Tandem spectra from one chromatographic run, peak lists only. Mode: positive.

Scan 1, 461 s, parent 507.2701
strong (>30%): 507.2696
medium (5-30%): 425.9877 249.1132
weak (<5%): 347.9767 382.3316 288.2191 240.0960 389.2347 201.0368 210.9642 427.0534 343.1367 336.1346 504.3821 260.0136 289.1700 342.1549 422.1423 505.2939 505.5152 359.1921 487.2705

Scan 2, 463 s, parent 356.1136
strong (>30%): 356.1140 300.0511
medium (5-30%): 266.0631 189.1249 323.1286 336.3299 190.1304 322.1282 337.3309 207.0809 302.0554 301.0571 254.2426 175.1083 295.1003
weak (<5%): 206.0095 297.1181 267.0726 248.0509 265.0538 177.0375 322.1798

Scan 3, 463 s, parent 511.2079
strong (>30%): 511.2076
medium (5-30%): 508.2773 428.9835 447.2832
weak (<5%): 337.9589 340.9138 429.2852 353.2529 247.1394 260.0148 251.1227 426.9885 389.2446 368.2567 424.2019 505.3583 285.7923 277.1698 225.0904 404.7785 395.2796 298.8984

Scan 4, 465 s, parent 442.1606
strong (>30%): 360.0807 278.0061 442.1630
medium (5-30%): 279.0060 233.9867 361.0845 327.1048 207.9927 283.0950 362.0771 250.9949 274.2014 378.2131 395.2136 204.9858 208.9895 231.1747 235.0019 285.1771 313.1380 236.0057 329.1018

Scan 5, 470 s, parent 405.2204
strong (>30%): 327.1742 249.1258
medium (5-30%): 328.1768 250.1281 221.1035 234.1099 329.1815 347.1884 326.1333 248.1951 223.1098 219.0857 207.0764 206.1167 299.1569 278.2524 387.1197 251.1297 251.2159 385.2578
weak (<5%): 215.1452 197.0888

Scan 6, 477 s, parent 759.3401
strong (>30%): 759.3429 184.0716
medium (5-30%): 723.3643 575.5065 311.2914 723.4146 725.3674 535.2664
weak (<5%): 362.1707 413.1467 577.5170 263.2457 362.6812 587.4934 211.1429 617.5441 335.1775 731.9479 312.3096 497.2874 621.5137 715.9723

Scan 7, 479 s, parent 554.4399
strong (>30%): 340.3201 283.2630
medium (5-30%): 341.3238 284.2640 342.3307 367.3306 472.3638 310.6958 349.3236 167.9851
weak (<5%): 266.1080 300.2837 347.1913 254.0496 302.1172 366.3416 476.2223 554.4462 354.2759 303.2415 390.2028 474.3718

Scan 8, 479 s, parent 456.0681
strong (>30%): 207.0051 289.0814 255.0946 272.0559 179.9943
medium (5-30%): 290.0883 208.0044 312.9914 191.9941 181.0006 228.0837 256.1009 257.1133 193.0024 209.0011 291.0882
weak (<5%): 223.1304 194.0001 273.0591 303.1136 409.2381 182.0070

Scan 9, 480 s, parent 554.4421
strong (>30%): 340.3210 341.3242
medium (5-30%): 283.2630 471.3644 472.3680 284.2666 300.2841 311.1466 422.2183 313.2067 495.4983 366.3385 340.3573 552.5497 226.0889 270.1530 453.3046 378.1641 243.2341 375.1539 257.9418 421.2091

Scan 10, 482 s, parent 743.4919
strong (>30%): 743.4946
medium (5-30%): 195.0041 599.5014 603.5363
weak (<5%): 647.4687 552.4969 604.5401 184.0703 551.5050 600.5023 601.5142 397.1893 605.5538 307.2614 265.2454 703.4379 430.2936 451.2627 533.1932 648.4654 509.2258 626.1002

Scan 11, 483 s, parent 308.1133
strong (>30%): 308.1117 167.9920
medium (5-30%): 170.9900 306.1879 168.0186 168.9945 170.0033 196.0563 213.1166 218.8709 228.1860 290.2449 263.2433 203.1798
weak (<5%): 208.0395 293.1671 184.2021

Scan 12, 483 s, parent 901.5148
strong (>30%): 445.2433 401.2187 629.3429 673.3813 211.1348 573.2957 483.2996 255.1561 575.5089 217.1056 229.1381 439.2691
medium (5-30%): 345.1524 630.3597 402.2174 263.1094 839.4824 446.2416 325.2590 500.1251 286.9854 383.2085

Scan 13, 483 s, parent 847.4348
strong (>30%): 847.4337 807.9981
medium (5-30%): 808.9951 299.2599
weak (<5%): 551.4942 776.4606 537.4890 573.4835 540.1985 617.4998 788.5012 844.8533 212.1393 809.9996 787.5912 424.2618 550.9987 523.4789 341.1329 393.1994 479.2211 335.2414

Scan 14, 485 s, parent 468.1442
strong (>30%): 364.0817 468.1429 368.3514
medium (5-30%): 365.0831 287.1414 311.2922 286.0358 390.0995 369.3547 223.1095 366.0826 260.0187 312.0513
weak (<5%): 253.1957 328.3185 313.0515 312.2917 391.0984 288.1439 261.0242

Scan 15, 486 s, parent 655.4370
strong (>30%): 655.4378
medium (5-30%): 283.2629
weak (<5%): 580.2675 653.5544 563.5200 245.1014 634.4357 308.2611 577.1405 579.4860 653.9234 284.2637 440.2947 307.2621 325.0708 591.5404 207.1252 502.3346 350.2344 362.1481 222.0781 538.7892

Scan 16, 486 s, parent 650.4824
strong (>30%): 307.2621
medium (5-30%): 648.4034 308.2735 369.3070 488.3213 501.3019 648.5305 232.0780 623.2377 271.1403 647.4474 406.3383 391.3388 397.3118 187.1491 319.1484 239.1369 283.3127 296.1760 101.0683 347.1685
weak (<5%): 311.2930

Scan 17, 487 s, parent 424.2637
strong (>30%): 251.1435 223.1121
medium (5-30%): 252.1444 301.1560 398.2266 329.1938 302.1576 287.0645 380.2173 392.2204 210.0951 377.2751 229.1018 404.3507 329.0694
weak (<5%): 392.1467 195.0766 247.0000 381.2758 201.1622 225.1229 284.0523

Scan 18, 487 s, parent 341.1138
strong (>30%): 259.0351
medium (5-30%): 226.0545 260.0358 261.0323 206.0987 341.1116
weak (<5%): 308.1375 175.1361 227.0610 256.2681

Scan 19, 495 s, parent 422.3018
strong (>30%): 422.3032 404.2883
medium (5-30%): 405.2942
weak (<5%): 251.1450 266.1284 268.1244 219.0340 247.1635 350.1848 420.4308 383.2340 179.0174 284.2664 299.3001 185.0073 322.2205 197.1334 271.1666 289.0692 227.0172 312.1392 182.1008

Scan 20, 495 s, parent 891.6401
strong (>30%): 382.3091
medium (5-30%): 383.3129 283.2621 191.1427
weak (<5%): 384.3122 804.5521 284.2619 575.4995 344.2123 192.1442

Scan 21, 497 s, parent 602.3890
strong (>30%): 413.2150 239.1443 585.3537 211.1301
medium (5-30%): 586.3766 431.2263 185.0813 414.2155 203.0950 229.1497 435.1869 470.3880 339.1767 583.2973 181.0860 193.1256 337.2138 193.0920 568.2012 582.5518 364.0728 497.2430

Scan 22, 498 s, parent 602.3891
strong (>30%): 413.2177 239.1417 585.3583 229.1413 357.1909
medium (5-30%): 414.2217 586.3576 240.1448 331.1697 211.1288 226.0965 432.2263 455.3076 358.1899 431.2254 213.0686 439.2473 251.1292 211.1478 185.0668 323.1782 385.2888

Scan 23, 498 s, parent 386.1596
strong (>30%): 386.1602 260.0188
medium (5-30%): 261.0331 301.2316 384.3206 166.0474 166.9957 167.9959 363.2222 340.3227 225.1600 208.0244 303.1400 285.0178 340.2260 300.1098 219.1740 262.0160 380.9765 180.0584 265.1165 309.1664

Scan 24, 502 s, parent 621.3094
strong (>30%): 621.3105
medium (5-30%): 565.2446 433.1590 566.2549
weak (<5%): 405.2205 283.2622 509.1919 307.2744 283.1153 208.1324 254.1471 564.3577 478.3353 335.1752 253.1300 345.1229 463.2726 373.3120 561.2823 567.2431 279.1149 353.1715

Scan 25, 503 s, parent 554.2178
strong (>30%): 191.1433 554.2205 364.0820 450.1561
medium (5-30%): 404.1155 169.9925 283.1694 387.2279 552.3865 192.1429 177.0862 365.0788 451.1581 281.1547 175.1115 237.1278 229.0681 227.1045 469.3248 182.0595 230.0654 448.3743

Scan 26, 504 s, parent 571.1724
strong (>30%): 571.1749 399.0285 404.1838
medium (5-30%): 405.1891 217.2055 368.3561 318.0643 299.1348 208.0026 189.1637 366.3186 400.0223 362.1877 402.1101 569.2301 317.2502 534.5527 202.1594 301.9200 258.1971 295.2015 492.1959

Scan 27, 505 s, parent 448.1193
strong (>30%): 279.9305 199.9650
medium (5-30%): 280.9349 281.9268 261.9218
weak (<5%): 200.9699 177.1237 324.2289 174.8861 446.4214 357.2050 262.9237 282.9298 273.0525 191.1384 304.1996 393.3470 445.2411 432.0797 411.2727 200.0211 310.2736

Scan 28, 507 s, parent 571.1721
strong (>30%): 571.1717 569.5305 404.1870
medium (5-30%): 399.0264 377.0445 331.2155 400.0281 331.3019 244.0143 378.0480
weak (<5%): 318.2517 401.0224 313.2069 405.1924 551.5192 406.1820 369.3566 299.2401 232.0434 233.0774 333.2388 323.1647

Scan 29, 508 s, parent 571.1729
strong (>30%): 571.1747 399.0286 569.5297
medium (5-30%): 404.1849 317.2509 377.0424 331.2149 244.0084 405.1879 313.2874 313.2054 248.1560 400.0286 331.3008
weak (<5%): 297.2285 343.0541 368.3482 281.1347 379.0358 173.1296 331.7632 419.1869

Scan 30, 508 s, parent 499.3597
strong (>30%): 499.3584
weak (<5%): 335.2222 497.3581 199.9616 277.2001 336.2059 343.2015 229.0738 315.1303 183.9988 485.1644 208.1345 289.1515 496.4638 285.2643 284.2585 340.8427 177.0361 313.1988 383.1105 385.3107 314.2232

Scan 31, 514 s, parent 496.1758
strong (>30%): 284.0551 207.1151 193.1020 219.1150 167.9939
medium (5-30%): 285.0637 181.0997 478.1674 178.0808 168.9992 283.2664 270.0361 204.0888 186.1283 166.0816 206.1030 182.1039 179.0859 215.0869 169.9946 236.0989 206.0088

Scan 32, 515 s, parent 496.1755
strong (>30%): 284.0560 207.1154 193.1038 219.1103 250.0693 181.1010
medium (5-30%): 178.0770 179.0855 207.0792 195.1041 202.0739 494.3871 479.1703 330.9642 220.1188 218.1075 274.1978 436.1896 268.0057 270.0402 217.1046 208.1233

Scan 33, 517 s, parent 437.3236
strong (>30%): 437.3246
medium (5-30%): 191.1442 377.2918
weak (<5%): 253.1968 416.1358 434.4666 271.2048 311.2829 175.1241 241.1741 238.1002 309.1313 288.1014 277.1917 313.2777 435.2594

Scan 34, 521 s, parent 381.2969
strong (>30%): 302.2483
medium (5-30%): 182.1121 201.1662 181.0957 225.1625 309.2070 204.0791 284.2918 203.1831 285.2917 253.0838 365.3573 378.3171 246.0295

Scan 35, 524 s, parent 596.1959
strong (>30%): 596.1960 446.0930 191.1428
medium (5-30%): 540.1327 383.2234 541.1341 447.0923 192.1456 406.0587 542.1342
weak (<5%): 448.0880 281.1551 323.2029 384.2350 247.0767 311.3047 415.1947 175.1094 297.2836 338.2214 187.1129 285.0568

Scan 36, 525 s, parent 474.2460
strong (>30%): 418.1811 191.1414 474.2478 419.1900
medium (5-30%): 192.1459 211.1112 420.1811 225.1276 309.2201 420.2241 325.1391 174.1347 419.4197
weak (<5%): 253.0702 311.2389 223.1508 385.3338 471.3005 173.1359 309.2448 212.0972 223.1134

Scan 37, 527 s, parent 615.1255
strong (>30%): 448.1390
medium (5-30%): 449.1429 330.0952 450.1411
weak (<5%): 281.1570 331.1006 613.4348 191.1433 299.1054 392.0750 314.0651 253.1596 249.1080 270.1445 239.1483 291.1811 449.3594 243.0399 477.2787 580.3031 282.1553 226.0994

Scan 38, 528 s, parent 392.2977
strong (>30%): 195.1186
medium (5-30%): 293.1942 196.1230 275.1800 276.1995 263.1819 294.1924 295.1975 312.2055 374.3496 188.1167 197.1303 292.2050 252.1439 238.0528 283.1739 181.1041 212.1163
weak (<5%): 392.2984 372.2483 249.1636 338.1692

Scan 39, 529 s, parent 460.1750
strong (>30%): 237.1265 356.1181
medium (5-30%): 238.1303 209.1334 293.1884 300.0603 357.1150 460.1816 404.1216 294.1935 337.2119 403.2149
weak (<5%): 332.3019 278.1609 457.4420 270.1773 248.1943 194.1029 166.0919 371.7957 358.1136 222.1011

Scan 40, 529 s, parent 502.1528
strong (>30%): 502.1521 279.1029 247.0782 219.0804 446.0822 303.1412 275.1460 289.1720
medium (5-30%): 233.1000 220.0866 261.1332 304.1549 248.0780 187.1020 447.0931 277.1580 215.1751 206.0711 292.1093 335.2289 283.1259 370.0868

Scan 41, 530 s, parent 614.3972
strong (>30%): 343.2041 399.2685 239.1450 295.2057 191.1423 400.2688
medium (5-30%): 447.2602 234.1587 448.0303 333.2809 240.1536 279.2401 375.2883 267.1720 200.1592 344.2177 289.2904 235.1008 504.2838 219.0996 447.0023 296.2272

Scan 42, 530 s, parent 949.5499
strong (>30%): 949.5445
medium (5-30%): 622.4808 311.2970 804.5511 312.2960 576.5213 184.0817 592.4025 621.4891 193.0890 349.0078 891.5096 891.5724 252.2311 190.0485 211.1308 805.5825 819.6466 628.3840 384.3298 315.9763 365.2087

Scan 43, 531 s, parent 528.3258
strong (>30%): 209.1321 362.0651 364.0675
medium (5-30%): 251.1422 355.2019 363.0738 328.1774 225.1206 301.1609 237.1278 233.1304 526.4825 528.3253 258.0008 336.3558 221.1937 414.2021 238.1339 183.0633 200.0656 356.1974 229.1180

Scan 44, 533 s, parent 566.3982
strong (>30%): 191.1412 399.2609 239.1458
medium (5-30%): 351.2662 400.2689 192.1433 310.3110 430.2840 312.1869 352.2686 263.1819 397.2836 217.2014 295.1642 564.5813 287.1364 346.1798 240.1547 416.2547 448.1478 201.2052 563.3228

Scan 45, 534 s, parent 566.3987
strong (>30%): 191.1427 399.2725 400.2706
medium (5-30%): 239.1412 401.2524 295.2031 240.1455 564.5292 352.2732 191.1715 268.1424 532.4394 532.5211 265.1588 351.2892 205.0813 563.5319 192.1439 353.2897 564.4534 321.2320 423.4663

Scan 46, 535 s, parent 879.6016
strong (>30%): 879.6040 502.3296
medium (5-30%): 283.0160 312.3002 503.3392 599.5129 575.5409 166.0509 234.0863 295.9922 877.7629 279.2423 334.1698 504.3611 522.2407 571.3723 395.1545 555.1577 243.2043 346.2622 877.5206 313.2927

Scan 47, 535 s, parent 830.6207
strong (>30%): 311.2953
medium (5-30%): 312.2961 184.0698 265.1601 827.9867 309.2741
weak (<5%): 575.5038 641.3548 502.3241 742.8681 597.9698 621.4805 299.2585 552.5001 317.1206 406.2164 577.5100 768.4999 472.4343 599.5031 251.0374 518.8774

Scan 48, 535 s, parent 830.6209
strong (>30%): 311.2928
medium (5-30%): 312.2966 641.3478 813.4966 827.9589 567.5577 573.4810 211.1410 256.9546 575.4979 601.5104 804.5752 575.5433 815.5069 811.5259 285.1014 476.4194 537.4691 661.3690 441.3534 343.2033 828.1321

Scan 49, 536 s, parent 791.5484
strong (>30%): 791.5453
medium (5-30%): 184.0733 311.2926
weak (<5%): 621.4926 312.2977 185.0748 326.1506 663.3850 703.4634 313.3058 325.2982 705.4455 304.2811 483.2629 600.5125 778.5709 788.4725 441.3243 185.1053 603.5510 361.0393 425.2943

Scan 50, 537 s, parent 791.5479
strong (>30%): 791.5489
medium (5-30%): 184.0735 311.2914 312.3020
weak (<5%): 313.3033 621.4817 603.5284 745.4876 428.2040 789.4828 462.1522 605.5324 789.7159 789.5865 673.5240 289.9725 339.2372 787.4988 269.2061 285.2610 535.2792 489.1886

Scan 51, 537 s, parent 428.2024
strong (>30%): 324.1399 428.2059
medium (5-30%): 426.4083 222.1367 221.1342 293.1826 362.3513 262.0724 286.1733 303.2015 203.1785 398.2451 325.1614 182.1468 284.1354 220.9868 193.0932 407.2313 289.1430 238.2151 282.2784 268.0812

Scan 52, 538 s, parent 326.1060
strong (>30%): 199.9641
medium (5-30%): 201.9592 310.3134 214.2149 212.9926 166.9889 282.3209 200.9689 242.2421 165.9719 234.8975
weak (<5%): 211.1294 308.2844 256.2695 231.1543

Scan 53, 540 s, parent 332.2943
strong (>30%): 332.2953
medium (5-30%): 240.2707 330.2898 287.2771
weak (<5%): 201.1663

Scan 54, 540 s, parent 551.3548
strong (>30%): 551.3478 379.2107 491.3326 185.0853 549.4930 533.3318
medium (5-30%): 327.0989 167.0670 211.1487 534.3510 309.2209 462.9754 250.1258 208.2078 439.2191 350.1960 534.3804 360.2369 303.1492 288.1204 218.1363 445.2804

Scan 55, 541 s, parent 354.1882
strong (>30%): 354.1875 228.0476
medium (5-30%): 268.0768 229.0483
weak (<5%): 352.1136 324.1254 232.1702 267.1745 283.0942 200.0486 167.0684 243.2042 335.2593 225.1682 310.3431 270.0811 249.2176 282.2769 230.0446 201.0443 226.0161 226.0652

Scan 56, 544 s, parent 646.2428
strong (>30%): 438.1742
medium (5-30%): 439.1747 646.2410 440.1694
weak (<5%): 361.9755 404.1833 494.2360 441.1759

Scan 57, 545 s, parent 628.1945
strong (>30%): 355.0705 299.0607 225.0439 223.0630 356.0694 285.0106
medium (5-30%): 359.0242 266.9983 357.0669 281.0481 341.0154 300.0645 286.0075 287.0074 282.0507 301.0630 360.0264 226.0452 373.0789 303.0266 266.1384 297.0826

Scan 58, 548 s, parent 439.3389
strong (>30%): 439.3389
medium (5-30%): 256.2630 436.3963 338.3423 201.1226 223.1501 204.0406 186.0764
weak (<5%): 335.2325 271.1213 274.0768 307.1842 436.2791 293.0339 215.0437 358.1909 421.3056 341.2058 385.2278 278.0146 380.4223 345.2683

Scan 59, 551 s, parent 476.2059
strong (>30%): 420.1465 476.2066 239.1447 316.0789
medium (5-30%): 197.0899 421.1557 411.2802 365.1916 260.0206 371.2470 420.3286 457.4553 398.1571 364.0805 474.3177 364.3528 422.3471 167.9902 239.1859 396.3001 251.0408 208.0034

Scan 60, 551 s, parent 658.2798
strong (>30%): 295.2033 658.2806 296.2050
medium (5-30%): 404.1177 491.2894 217.1551 413.2482 267.1708 405.1178 554.2135 578.4625 602.2120 577.4632 279.1714 452.1889 240.1478 351.2793 599.4337 216.1487 466.3373 281.1544 364.0770

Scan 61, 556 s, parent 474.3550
strong (>30%): 474.3523 362.2345
medium (5-30%): 364.3536 250.1065 197.0794 363.2362 472.3448 208.1740 237.1655 221.0766 232.0968 363.3471 281.1060 472.4797 257.1722
weak (<5%): 223.0815 417.3673 462.2782 305.1833 364.2455 256.0727 421.1420

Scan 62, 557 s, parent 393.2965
strong (>30%): 393.2964
medium (5-30%): 281.1704 391.3415 169.9884 391.3014 352.2170 313.1729
weak (<5%): 388.2295 173.1299 225.1858 377.1768 336.3253 214.0465 233.1565 311.0649 352.3550 359.1888 207.1909

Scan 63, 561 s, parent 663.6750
strong (>30%): 312.3282 352.3574
medium (5-30%): 313.3314 353.3593 199.9674 270.2838
weak (<5%): 355.1292 219.9541 523.4699 365.3618 248.9039 191.1403 493.3712 515.3081 601.4481 660.4640 342.1785 525.3172 336.2161 221.9991 502.2791 380.1779

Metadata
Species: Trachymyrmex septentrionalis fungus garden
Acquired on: maXis
Material: fungus garden
Method: C18 reversed phase, ESI, maXis Q-TOF
Extract: dichloromethane/methanol
Dataset: NSF T septentrionalis Fungus Gardens Extracts 01
